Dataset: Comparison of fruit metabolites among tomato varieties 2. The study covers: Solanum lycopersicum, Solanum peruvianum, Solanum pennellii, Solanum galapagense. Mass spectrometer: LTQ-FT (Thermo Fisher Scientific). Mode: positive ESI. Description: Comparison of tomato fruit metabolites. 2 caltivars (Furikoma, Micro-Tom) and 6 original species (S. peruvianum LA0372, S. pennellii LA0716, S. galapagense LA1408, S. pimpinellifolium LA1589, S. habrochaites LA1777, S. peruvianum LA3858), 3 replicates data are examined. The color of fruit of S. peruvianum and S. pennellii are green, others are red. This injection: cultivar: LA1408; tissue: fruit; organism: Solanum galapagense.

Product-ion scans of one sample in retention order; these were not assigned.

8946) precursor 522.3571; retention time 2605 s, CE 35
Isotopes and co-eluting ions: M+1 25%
184.1339:1000
504.3690:565

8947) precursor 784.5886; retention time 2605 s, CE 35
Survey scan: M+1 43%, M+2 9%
258.2366:62
261.3198:218
335.2560:135
425.0213:99
447.2635:255
502.4399:917
504.4026:888
506.1453:95
520.5316:94
522.3603:65
560.0743:1000
586.5386:83
591.1540:160
599.4897:256
601.4211:96
622.4702:321
643.2021:142
694.3070:105
721.5164:61
758.5549:109
766.9297:39
769.2423:93

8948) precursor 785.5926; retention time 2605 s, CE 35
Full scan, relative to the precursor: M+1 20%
427.2415:151
490.5306:134
491.3239:479
492.5451:105
502.2175:323
503.3421:1000
504.4352:484
505.4223:528
520.2410:521
521.3972:958
522.2715:200
523.7930:150
535.4976:85
541.6291:188
600.8628:104
601.5246:159
621.5955:235
624.2112:114
681.8399:140
711.5571:94
739.6409:249
767.5898:155

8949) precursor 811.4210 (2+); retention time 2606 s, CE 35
308.2338:31
665.8160:30
666.4370:109
679.8832:111
680.5178:487
722.8618:114
723.6342:39
728.0474:55
736.3942:191
737.0561:1000
737.9680:41
788.5099:234
793.3449:54
794.0787:79
995.4706:32
1065.3306:45
1066.3909:73
1164.4966:82
1165.5319:168
1166.5374:56
1222.4973:66
1223.5266:30

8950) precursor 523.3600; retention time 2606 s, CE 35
184.0795:1000
185.1379:190
504.3343:123
505.3162:705

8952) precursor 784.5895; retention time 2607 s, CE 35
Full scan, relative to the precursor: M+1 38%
319.2215:30
343.3541:28
461.5535:40
483.8336:77
502.4332:414
504.5089:316
520.2849:1000
522.5732:57
599.6234:58
601.6979:125
621.5079:154
646.0973:161
649.3787:36
666.4094:165
671.2117:36
764.4280:105
766.3115:170

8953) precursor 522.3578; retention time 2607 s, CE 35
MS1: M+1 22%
184.0621:1000
504.3768:522

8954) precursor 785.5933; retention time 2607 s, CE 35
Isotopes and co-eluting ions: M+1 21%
265.3329:206
407.9351:161
409.1636:213
478.4399:287
502.3541:273
503.3691:427
504.6092:694
505.3226:847
520.1857:1000
521.4009:415
522.1461:368
523.3737:171
541.9699:741
611.5586:199
621.7211:615
644.5800:348
650.4313:348
652.8592:641
672.4636:248
727.2329:293
740.7098:325
742.3181:319

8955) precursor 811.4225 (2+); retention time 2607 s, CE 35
666.2082:126
667.0591:37
680.3995:593
722.8403:99
723.5287:53
728.0406:35
736.9257:1000
737.9805:56
788.2888:188
788.9468:88
793.6557:97
794.4373:35
801.9748:46
995.5598:33
1065.4055:38
1066.5499:62
1164.6479:94
1165.5176:150
1166.4900:55
1221.5415:35
1222.5055:86
1223.5132:31

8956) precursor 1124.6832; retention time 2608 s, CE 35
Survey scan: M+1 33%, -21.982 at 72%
863.4976:20
994.5505:37
995.5697:78
1037.5630:24
1038.6094:37
1065.6482:558
1066.6150:1000
1067.6018:29
1096.5906:37
1105.6326:123
1106.6017:265

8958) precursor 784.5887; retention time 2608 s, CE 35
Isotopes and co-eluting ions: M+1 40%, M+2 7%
289.3585:118
335.4152:64
463.0876:94
502.4186:1000
504.4752:246
505.8632:136
520.6019:178
522.7250:52
548.5338:513
559.2155:179
588.4232:140
599.5029:76
604.9229:24
636.7408:378
643.2606:248
648.6385:43
671.3290:67
672.0207:121
722.9937:141
735.4213:327
767.9122:77

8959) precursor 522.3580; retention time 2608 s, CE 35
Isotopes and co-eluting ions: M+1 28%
184.0793:1000
504.4229:538

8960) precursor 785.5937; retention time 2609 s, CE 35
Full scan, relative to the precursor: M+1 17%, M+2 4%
417.4293:81
502.2169:170
503.8520:692
505.4121:636
520.1682:110
520.8294:377
521.4410:261
522.3138:185
553.4136:1000
575.6288:180
592.4128:125
609.5628:162
621.5292:492
644.3732:72
673.5110:89
705.4205:62
710.8649:113
732.4271:73
742.1190:64
749.3049:92
767.6516:187
774.0464:88

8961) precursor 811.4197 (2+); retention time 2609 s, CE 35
308.2997:30
666.2183:95
666.9594:31
679.8127:90
680.4652:494
722.7615:109
723.4048:32
728.1210:48
736.3641:149
736.9737:1000
737.8640:37
788.2889:114
788.8985:86
793.6146:90
794.4659:29
802.0388:39
995.3287:31
1066.5166:80
1164.5574:80
1165.5249:173
1166.5400:60
1222.4845:67

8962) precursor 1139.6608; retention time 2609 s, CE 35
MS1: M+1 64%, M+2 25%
1010.6433:33
1053.5536:34
1081.5566:1000
1082.5872:25
1111.6687:29
1121.5881:391

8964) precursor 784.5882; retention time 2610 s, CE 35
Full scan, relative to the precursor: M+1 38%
387.2466:163
406.3723:88
490.1324:111
502.4869:482
504.4970:1000
520.4691:345
521.3101:51
522.5183:86
533.8482:60
591.1354:459
599.2513:105
601.0739:85
601.9042:74
604.1524:192
614.4730:92
621.9035:81
643.4677:61
656.7272:130
665.3461:60
686.1553:96
701.4607:161
738.0663:130

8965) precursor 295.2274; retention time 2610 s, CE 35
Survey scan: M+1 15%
277.2030:1000

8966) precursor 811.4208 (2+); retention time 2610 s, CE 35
308.2024:28
666.2863:144
667.1005:43
680.3794:635
681.3924:42
722.9171:147
728.1217:73
736.7676:1000
737.4647:329
788.5057:217
793.7331:80
794.5753:25
802.1169:39
994.5181:24
1065.3855:36
1066.5221:70
1164.4578:58
1165.5288:184
1166.5034:55
1221.5695:36
1222.5647:86
1223.5266:41

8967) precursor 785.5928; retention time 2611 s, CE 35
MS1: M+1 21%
415.1949:311
478.4245:192
502.2785:611
503.3495:560
504.5659:1000
505.5540:566
521.1760:957
522.3775:414
523.2665:178
553.2393:372
600.1568:148
601.4454:182
644.5923:133
703.0010:254
714.0132:188
726.5224:196
729.2703:138
739.3278:298
741.2636:293
753.0522:328
761.6682:125
767.2539:596

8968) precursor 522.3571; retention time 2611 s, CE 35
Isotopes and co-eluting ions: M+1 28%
184.0665:1000
504.3471:537

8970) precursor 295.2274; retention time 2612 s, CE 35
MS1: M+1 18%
277.1535:1000

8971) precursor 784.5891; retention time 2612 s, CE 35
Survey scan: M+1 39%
319.7030:376
322.2594:138
331.2884:368
387.0859:67
467.3574:238
472.4193:93
502.3970:902
504.4581:1000
511.5466:149
520.2625:368
522.4193:336
528.4177:120
568.5389:92
599.5261:132
601.4407:93
618.3694:44
622.4868:205
643.4505:144
649.4845:54
656.4826:298
760.5939:75
765.7209:106

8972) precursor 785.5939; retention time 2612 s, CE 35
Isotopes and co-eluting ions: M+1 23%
448.4851:161
470.9458:191
478.5629:209
502.3535:1000
503.5080:490
504.4226:547
505.3830:789
520.3699:685
521.4720:280
522.4489:408
523.2390:425
528.4468:99
532.5385:180
553.6357:545
599.6252:191
600.4337:262
601.5627:139
681.1621:219
726.6044:427
738.0429:133
739.9571:127
767.5393:433

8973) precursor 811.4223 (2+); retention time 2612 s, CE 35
665.7643:46
666.4567:127
680.2321:535
681.0158:180
722.9800:168
727.7820:53
728.4166:52
736.7750:1000
737.5436:353
788.5308:237
793.2318:38
793.9964:100
802.0982:36
994.4395:31
995.4540:30
1065.4753:48
1066.4691:64
1164.4741:85
1165.5562:194
1166.5769:56
1221.3894:38
1222.5361:76

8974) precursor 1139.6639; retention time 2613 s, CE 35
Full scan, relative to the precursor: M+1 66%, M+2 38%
1010.4563:47
1053.6289:28
1081.5558:1000
1082.5208:46
1111.6340:28
1121.5701:392
1122.5750:24

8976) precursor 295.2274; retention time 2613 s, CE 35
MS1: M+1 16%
277.1311:1000

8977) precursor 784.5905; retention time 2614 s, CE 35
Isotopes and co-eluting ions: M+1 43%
313.1106:94
341.9149:82
492.3076:43
499.4214:86
502.3751:1000
504.3119:604
520.3392:507
522.4962:129
574.1411:65
597.1945:80
599.3506:56
601.3759:94
609.1310:47
624.0733:95
637.7307:173
644.4501:335
672.3786:94
723.6369:183
740.3249:89
743.3471:295
752.0154:213
766.4662:77

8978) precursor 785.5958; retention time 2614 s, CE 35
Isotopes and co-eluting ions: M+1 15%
318.3610:160
369.4263:99
475.4483:69
492.3334:129
502.4223:1000
503.5714:510
504.4268:637
505.3902:483
520.5013:683
521.3212:526
523.6345:158
526.9250:146
553.7978:485
601.9557:336
602.5882:109
623.3968:103
647.4158:94
653.2713:142
725.3212:144
736.1205:130
768.2852:87
776.5112:197

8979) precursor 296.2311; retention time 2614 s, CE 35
278.1997:1000

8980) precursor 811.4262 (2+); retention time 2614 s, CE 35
666.2117:92
666.9034:60
680.2869:462
680.9692:174
722.6956:80
723.4484:46
728.4665:47
736.3360:107
737.0082:1000
737.9676:57
788.3906:132
789.0304:57
793.6735:81
802.4578:30
995.4283:45
1065.4189:38
1066.4009:75
1164.5844:88
1165.5491:168
1166.5815:41
1221.4851:28
1222.5850:70

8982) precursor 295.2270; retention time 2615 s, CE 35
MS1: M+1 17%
277.1303:1000

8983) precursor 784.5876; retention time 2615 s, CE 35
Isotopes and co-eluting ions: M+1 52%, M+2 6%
445.3500:37
474.4619:53
489.9793:39
502.4073:397
504.3466:313
505.7235:37
520.2885:1000
559.0887:319
573.7679:44
601.5903:107
643.7906:158
647.2487:30
661.2811:53
672.7562:62
686.4070:91

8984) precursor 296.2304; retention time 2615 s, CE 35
278.1516:1000

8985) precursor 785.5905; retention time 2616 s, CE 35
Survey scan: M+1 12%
374.2723:172
477.4116:131
491.3160:292
502.5026:535
503.3973:923
504.4533:611
505.5369:327
520.0385:553
521.3022:1000
522.5336:277
529.3917:114
554.5998:110
623.4627:135
629.4626:284
657.2127:148
672.0306:270
673.5173:181
741.2287:163
742.6479:296
747.5179:420
758.4709:237
768.0339:313

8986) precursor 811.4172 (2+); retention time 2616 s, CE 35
308.2188:31
665.8403:47
666.5609:83
680.2968:532
681.4085:25
722.9480:126
728.1510:53
736.4217:146
737.0316:1000
788.3422:151
789.1382:76
793.2623:49
793.9954:61
802.1304:38
994.4689:32
995.4523:32
1065.4370:30
1066.4050:57
1164.5555:73
1165.4744:144
1166.5190:43
1222.5712:50

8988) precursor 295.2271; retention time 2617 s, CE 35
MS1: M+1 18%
277.1313:1000

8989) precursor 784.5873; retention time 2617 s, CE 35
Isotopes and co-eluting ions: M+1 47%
502.2566:1000
502.8723:45
504.4620:618
520.4986:727
522.5020:449
542.2755:114
556.7439:81
599.4092:101
601.4530:274
618.0972:374
631.3884:442
643.0821:296
643.7424:388
672.5142:405
703.1725:181
709.8575:309
723.9218:536
766.8460:190

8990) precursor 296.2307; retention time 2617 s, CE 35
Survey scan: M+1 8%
278.1671:1000

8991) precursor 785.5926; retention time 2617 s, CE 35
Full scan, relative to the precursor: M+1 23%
266.9850:120
310.2059:151
318.3712:250
487.5237:127
494.6980:264
502.1913:413
503.6665:498
504.5413:1000
505.4526:875
512.5044:716
520.9855:818
522.3226:350
523.4849:109
565.3773:157
639.6216:166
643.3786:147
650.9532:444
715.3702:309
721.9056:90
739.8475:123
767.3576:127
768.3492:127

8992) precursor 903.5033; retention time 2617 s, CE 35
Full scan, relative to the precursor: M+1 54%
398.2690:385
461.0876:140
481.5341:105
605.3251:136
623.0119:84
643.7823:200
647.2610:185
656.2160:84
665.1434:113
703.3156:174
709.2054:340
776.6774:140
801.0244:45
806.2620:140
843.1478:159
844.5723:148
859.5817:384
862.1351:174
885.3907:1000

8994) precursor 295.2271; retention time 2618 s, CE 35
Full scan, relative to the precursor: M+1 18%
277.2149:1000

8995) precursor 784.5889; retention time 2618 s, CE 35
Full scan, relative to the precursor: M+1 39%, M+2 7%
260.9433:66
383.4351:35
453.3922:89
502.2325:304
504.1450:1000
504.9257:65
520.1300:312
522.4535:272
575.5092:48
599.8708:65
636.6404:125
671.1159:191
741.2334:184
766.5222:117

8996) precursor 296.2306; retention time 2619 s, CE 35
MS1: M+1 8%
278.1465:1000

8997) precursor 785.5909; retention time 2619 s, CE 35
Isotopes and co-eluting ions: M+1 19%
298.3623:167
314.2016:83
412.2981:279
502.3681:1000
503.4122:384
504.5982:400
505.6064:330
520.2808:660
521.4601:700
576.7567:85
602.3731:426
626.2476:113
681.1895:139
735.0234:73
739.4781:249
765.3109:446
767.5043:504
769.5183:113

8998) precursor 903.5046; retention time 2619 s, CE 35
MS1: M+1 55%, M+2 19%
344.8955:902
498.5473:408
530.3904:550
539.2104:799
547.4640:241
550.6624:334
591.0665:355
593.3912:1000
616.3318:752
624.4787:139
625.4648:589
822.2429:459
844.0849:893
859.7525:433
881.7762:276
884.5812:328
885.5225:937

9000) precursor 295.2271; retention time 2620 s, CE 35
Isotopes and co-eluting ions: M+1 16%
277.1624:1000

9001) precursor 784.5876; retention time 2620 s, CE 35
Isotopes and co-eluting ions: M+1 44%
258.1837:31
403.2266:119
439.2272:61
501.7853:317
502.5833:522
504.3851:1000
520.4629:361
522.3241:268
556.1533:94
591.5184:233
599.2391:375
601.5410:110
622.1875:82
643.2907:191
671.3315:97
686.3071:191
694.5746:143
726.7153:38
739.2527:103

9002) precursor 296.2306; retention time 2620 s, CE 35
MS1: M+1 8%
278.1572:1000

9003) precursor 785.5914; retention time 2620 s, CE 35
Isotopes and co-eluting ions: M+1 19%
411.6772:144
445.4407:138
478.4114:107
485.9391:98
489.1364:106
491.2430:188
502.3634:499
503.3987:355
504.5089:894
505.3567:1000
520.2831:330
521.4269:910
522.0510:150
523.5408:335
601.6035:170
602.5835:211
617.1251:62
639.5009:81
672.5488:152
711.5032:86
723.5590:82
767.6514:290

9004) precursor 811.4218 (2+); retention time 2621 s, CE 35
308.2357:27
666.2106:115
667.0104:34
680.3838:557
681.4046:43
722.7736:118
723.4885:40
728.1835:67
736.4398:222
737.0428:1000
738.0068:41
788.3924:123
789.2332:36
793.7568:126
995.4577:29
1065.5054:39
1066.4006:78
1164.4786:79
1165.4303:161
1166.5486:53
1222.5459:81
1223.6021:25

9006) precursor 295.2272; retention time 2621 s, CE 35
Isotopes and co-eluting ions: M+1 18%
277.2196:1000

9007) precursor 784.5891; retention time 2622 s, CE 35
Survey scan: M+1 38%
319.0730:125
443.1441:96
445.3903:50
458.8589:111
496.2103:38
502.3409:568
504.3640:1000
518.1667:74
520.2126:293
521.9791:116
522.6239:75
573.6336:69
591.2155:138
598.6187:216
599.4724:102
601.4857:200
613.7114:75
615.6634:74
622.3044:220
671.2835:151
766.7223:90
767.5383:37

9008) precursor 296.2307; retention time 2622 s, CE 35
278.2056:1000

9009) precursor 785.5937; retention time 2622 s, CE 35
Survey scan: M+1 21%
388.1905:58
429.4352:96
470.2106:273
502.1582:601
503.2241:158
504.3325:317
505.5681:623
520.3559:885
521.4069:1000
522.1943:298
523.6209:360
553.6846:625
577.2065:311
602.3956:341
609.3698:506
641.0814:156
655.8981:409
673.6463:147
725.0046:148
745.7132:166
767.0844:135

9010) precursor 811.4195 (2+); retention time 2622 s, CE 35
666.2653:125
667.1017:44
671.8639:31
680.2317:426
680.8725:153
722.7983:121
723.5682:44
728.3195:33
736.8318:1000
737.5332:267
788.4930:236
793.7006:93
802.0988:42
994.4983:31
995.4751:34
1065.5237:46
1066.4991:65
1164.4791:80
1165.5679:194
1166.6504:59
1221.5251:34
1222.4463:78

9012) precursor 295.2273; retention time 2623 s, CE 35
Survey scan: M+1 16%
277.2076:1000

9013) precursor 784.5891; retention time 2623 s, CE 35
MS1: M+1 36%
295.8349:70
313.2289:95
350.1498:132
429.1291:87
473.0302:86
502.3709:967
504.4662:917
520.3937:1000
522.2964:64
553.6769:425
599.8143:41
601.7503:94
630.2248:117
679.5165:60
694.7598:153
741.3126:207
766.3576:86
767.3997:40

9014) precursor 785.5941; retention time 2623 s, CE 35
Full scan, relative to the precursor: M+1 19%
425.4201:100
491.7176:70
497.1178:71
502.4484:1000
503.5156:246
504.4288:727
505.5010:167
520.6313:384
521.4858:109
553.1042:545
589.8275:70
602.2383:82
612.8129:55
644.3630:182
657.0673:214
662.3959:79
695.2178:62
708.1721:121
716.7391:45
730.2534:113
766.3751:348
767.4572:223

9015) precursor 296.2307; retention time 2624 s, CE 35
278.1939:1000

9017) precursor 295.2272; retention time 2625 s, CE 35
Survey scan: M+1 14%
277.1756:1000

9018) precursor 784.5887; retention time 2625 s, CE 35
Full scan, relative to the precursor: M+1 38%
406.2881:141
441.4130:43
448.5203:60
449.4401:125
500.4408:46
502.2927:446
504.3104:1000
520.3047:708
522.4069:366
529.4479:445
558.9500:346
575.3277:85
581.0109:268
599.8306:40
643.5096:177
671.4833:219
694.4324:86
697.3773:115
702.1733:86
709.3605:293
738.8764:67
766.6746:290

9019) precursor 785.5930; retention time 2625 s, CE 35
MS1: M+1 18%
299.0143:102
354.9850:97
488.2546:262
500.7100:296
502.5293:459
503.4442:667
504.5933:172
505.4097:919
520.2073:1000
521.5307:458
522.2873:90
523.4014:315
602.4035:331
689.2237:244
695.4307:354
698.3543:139
705.8521:221
711.2269:562
739.6613:198
741.2702:208
749.7244:290
767.8694:172

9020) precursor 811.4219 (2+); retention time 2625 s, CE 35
308.2084:22
665.8292:30
666.5540:105
679.7879:88
680.4766:473
681.3934:28
723.0151:118
728.3369:35
736.9225:1000
738.0152:46
788.3270:141
788.9288:53
793.6523:84
802.4626:26
1065.4756:33
1066.4233:65
1067.4846:26
1164.6592:98
1165.5476:138
1166.4966:58
1221.5084:31
1222.4686:53
